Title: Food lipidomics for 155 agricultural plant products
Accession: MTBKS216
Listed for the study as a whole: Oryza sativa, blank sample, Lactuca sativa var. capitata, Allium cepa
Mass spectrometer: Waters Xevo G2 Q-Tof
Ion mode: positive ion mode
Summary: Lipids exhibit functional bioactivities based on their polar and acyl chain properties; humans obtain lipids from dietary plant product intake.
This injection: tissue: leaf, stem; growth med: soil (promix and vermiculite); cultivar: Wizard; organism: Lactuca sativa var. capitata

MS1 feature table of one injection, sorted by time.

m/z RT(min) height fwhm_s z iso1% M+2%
992.811 8.36 4.3e2 2 - - -
167.038 8.36 3.6e2 5 - - -
941.812 8.36 3.2e2 3 - - -
751.710 8.36 3.2e2 2 - - -
147.932 8.36 8.3e2 9 - - -
966.838 8.36 6.5e2 3 - - -
692.511 8.36 6.2e2 2 - - -
188.963 8.36 5.3e2 2 - - -
780.557 8.36 4.1e2 3 - - -
535.434 8.36 3.5e2 2 - - -
860.765 8.37 4.6e2 5 - - -
685.657 8.37 3.8e2 3 - - -
824.780 8.38 4.3e2 4 - - -
965.820 8.38 4.0e2 2 - - -
591.609 8.38 3.3e2 3 - - -
690.504 8.38 1.5e3 11 - - -
697.473 8.38 5.8e2 3 - - -
750.610 8.38 5.0e2 1 - - -
695.469 8.38 5.0e2 12 - - -
207.157 8.38 4.4e2 4 - - -
1022.865 8.38 3.3e2 2 - - -
713.498 8.39 7.5e2 3 - - -
1086.716 8.39 3.2e2 3 - - -
823.751 8.39 9.6e2 5 - - -
784.546 8.39 5.5e2 4 - - -
997.844 8.39 4.5e2 3 - - -
1034.883 8.39 3.6e2 3 - - -
149.932 8.40 8.7e2 7 - - -
1037.884 8.40 8.7e2 5 - - -
608.632 8.40 6.5e2 2 - - -
190.961 8.40 6.1e2 4 - - -
782.570 8.40 5.7e2 6 - - -
984.841 8.40 4.5e2 3 - - -
685.640 8.40 4.0e2 2 - - -
810.739 8.40 3.8e2 3 - - -
716.509 8.40 3.2e2 4 - - -
170.132 8.40 8.2e2 3 - - -
972.857 8.40 5.0e2 3 - - -
999.811 8.40 4.2e2 2 - - -
1086.735 8.40 3.8e2 3 - - -
1035.861 8.41 1.1e3 4 - - -
976.826 8.41 9.2e2 3 - - -
1085.712 8.41 6.4e2 3 - - -
149.030 8.41 4.6e2 1 - - -
973.844 8.41 3.7e2 3 - - -
1204.314 8.41 3.5e2 2 1 78 -
338.337 8.41 3.3e2 3 - - -
913.819 8.41 3.1e2 1 - - -
873.584 8.41 8.6e2 2 - - -
188.959 8.41 7.1e2 5 - - -
893.545 8.41 6.8e2 4 1 91 -
890.050 8.41 5.2e2 3 - - -
688.481 8.41 3.6e2 3 - - -
782.532 8.41 3.2e2 3 - - -
823.763 8.42 9.7e2 2 - - -
171.148 8.42 5.4e2 4 - - -
149.020 8.42 5.1e2 2 - - -
892.542 8.42 3.5e2 2 - - -
537.438 8.42 1.4e3 15 1 36 -
1065.925 8.42 5.6e2 2 - - -
662.689 8.42 3.5e2 2 - - -
1035.891 8.42 1.2e3 5 - - -
1037.903 8.42 9.5e2 6 - - -
894.536 8.42 5.2e2 4 - - -
129.104 8.42 4.6e2 1 - - -
207.162 8.42 4.0e2 9 - - -
872.607 8.42 3.7e2 4 - - -
1203.325 8.42 3.7e2 2 - - -
977.832 8.43 9.1e2 5 - - -
886.777 8.43 8.2e2 5 - - -
190.957 8.43 6.5e2 5 - - -
756.559 8.43 5.5e2 3 - - -
927.824 8.43 5.5e2 3 - - -
1084.742 8.43 3.9e2 2 - - -
1110.918 8.43 3.4e2 2 - - -
810.761 8.43 1.0e3 3 - - -
978.847 8.43 4.9e2 4 - - -
784.534 8.43 4.2e2 2 - - -
967.853 8.43 4.0e2 3 - - -
775.714 8.43 3.4e2 6 - - -
811.775 8.43 3.3e2 3 - - -
759.558 8.44 6.2e2 3 - - -
713.496 8.44 4.2e2 3 - - -
139.122 8.44 5.0e2 3 - - -
149.025 8.45 4.9e2 3 - - -
688.494 8.45 4.4e2 4 - - -
392.290 8.45 3.3e2 1 - - -
853.723 8.46 7.9e2 2 - - -
774.710 8.46 7.6e2 4 - - -
877.799 8.46 5.1e2 2 - - -
834.751 8.46 4.9e2 3 - - -
887.787 8.46 4.8e2 5 - - -
690.513 8.47 8.8e2 6 - - -
851.787 8.47 7.6e2 4 - - -
758.573 8.47 7.1e2 5 - - -
892.823 8.47 5.7e2 6 - - -
964.870 8.47 3.0e2 7 - - -
926.801 8.47 9.0e2 4 - - -
964.851 8.47 5.2e2 3 1 46 -
167.033 8.47 4.2e2 7 - - -
716.504 8.48 4.7e2 3 - - -
869.706 8.48 4.1e2 4 - - -
878.799 8.48 3.9e2 3 - - -
129.101 8.48 3.1e2 6 - - -
170.128 8.49 1.1e3 4 - - -
854.731 8.49 8.4e2 4 - - -
782.757 8.49 3.2e2 4 - - -
925.787 8.50 4.8e2 3 - - -
918.791 8.50 4.4e2 3 - - -
893.557 8.50 4.4e2 3 - - -
762.709 8.50 3.5e2 5 - - -
873.601 8.50 3.4e2 6 - - -
1143.374 8.50 3.3e2 3 - - -
877.795 8.51 7.8e2 2 - - -
808.536 8.51 6.4e2 5 - - -
663.686 8.51 6.0e2 3 - - -
892.802 8.51 4.7e2 7 - - -
392.284 8.51 4.4e2 4 - - -
149.022 8.52 6.4e2 4 - - -
147.935 8.52 5.6e2 3 - - -
916.822 8.53 1.2e3 6 - - -
893.535 8.53 9.2e2 3 - - -
149.929 8.53 6.4e2 4 - - -
808.554 8.53 5.9e2 8 - - -
903.812 8.53 4.4e2 6 - - -
716.515 8.53 4.2e2 3 - - -
713.478 8.53 4.1e2 4 - - -
869.686 8.53 3.9e2 3 - - -
879.729 8.53 3.7e2 5 - - -
645.653 8.53 9.7e2 4 - - -
810.754 8.53 9.5e2 5 1 65 -
891.810 8.53 6.2e2 2 - - -
873.571 8.53 6.0e2 2 - - -
691.500 8.53 4.1e2 4 - - -
950.818 8.53 3.3e2 5 - - -
704.635 8.54 1.1e3 7 - - -
170.133 8.54 7.8e2 4 - - -
149.936 8.54 5.9e2 2 - - -
703.702 8.54 3.2e2 4 - - -
915.807 8.54 1.4e3 4 - - -
687.647 8.54 1.3e3 5 - - -
894.529 8.54 6.5e2 2 - - -
129.104 8.54 3.9e2 3 - - -
545.507 8.54 3.8e2 4 - - -
852.775 8.55 8.4e2 4 - - -
829.720 8.55 6.7e2 3 - - -
879.752 8.55 5.0e2 3 - - -
878.787 8.55 3.8e2 4 - - -
919.816 8.55 4.5e2 2 - - -
710.475 8.55 4.4e2 1 - - -
616.612 8.55 4.2e2 2 - - -
838.768 8.55 3.1e2 3 - - -
682.655 8.55 3.0e2 2 - - -
829.701 8.56 8.9e2 3 - - -
705.634 8.56 5.3e2 6 - - -
918.757 8.56 3.5e2 2 - - -
728.688 8.56 3.4e2 3 - - -
891.790 8.56 8.6e2 8 - - -
615.595 8.56 7.8e2 3 - - -
917.832 8.56 6.1e2 6 - - -
687.667 8.56 4.5e2 2 - - -
717.450 8.56 3.5e2 3 - - -
636.662 8.56 3.0e2 4 - - -
190.957 8.57 8.1e2 2 - - -
619.635 8.57 7.6e2 1 - - -
669.622 8.57 4.5e2 2 - - -
942.825 8.57 4.2e2 2 - - -
810.767 8.57 4.1e2 2 - - -
735.725 8.57 3.1e2 2 - - -
636.650 8.57 3.0e2 2 - - -
894.547 8.57 5.9e2 5 - - -
716.514 8.57 5.7e2 3 - - -
782.580 8.57 4.3e2 5 - - -
669.610 8.57 3.9e2 2 - - -
334.268 8.57 3.6e2 2 - - -
712.491 8.57 1.6e3 4 - - -
410.387 8.57 7.6e2 2 - - -
691.512 8.57 6.3e2 1 - - -
714.494 8.57 6.1e2 2 - - -
996.877 8.57 5.7e2 2 - - -
833.725 8.58 1.4e3 3 1 45 24
149.932 8.58 9.7e2 5 - - -
712.480 8.58 8.2e2 3 - - -
147.926 8.58 7.8e2 2 - - -
688.662 8.58 4.8e2 2 - - -
727.677 8.58 4.7e2 5 - - -
732.653 8.58 4.3e2 4 - - -
905.768 8.58 4.0e2 1 - - -
429.375 8.58 3.7e2 2 - - -
719.457 8.58 3.0e2 6 - - -
695.452 8.59 5.1e2 5 - - -
1035.912 8.59 3.8e2 1 - - -
863.782 8.59 3.1e2 3 - - -
836.765 8.59 9.2e2 5 - - -
893.547 8.59 7.8e2 3 - - -
758.555 8.59 7.5e2 3 - - -
715.505 8.59 6.5e2 3 - - -
780.567 8.59 6.1e2 2 - - -
784.573 8.59 5.6e2 2 - - -
920.786 8.59 3.3e2 2 - - -
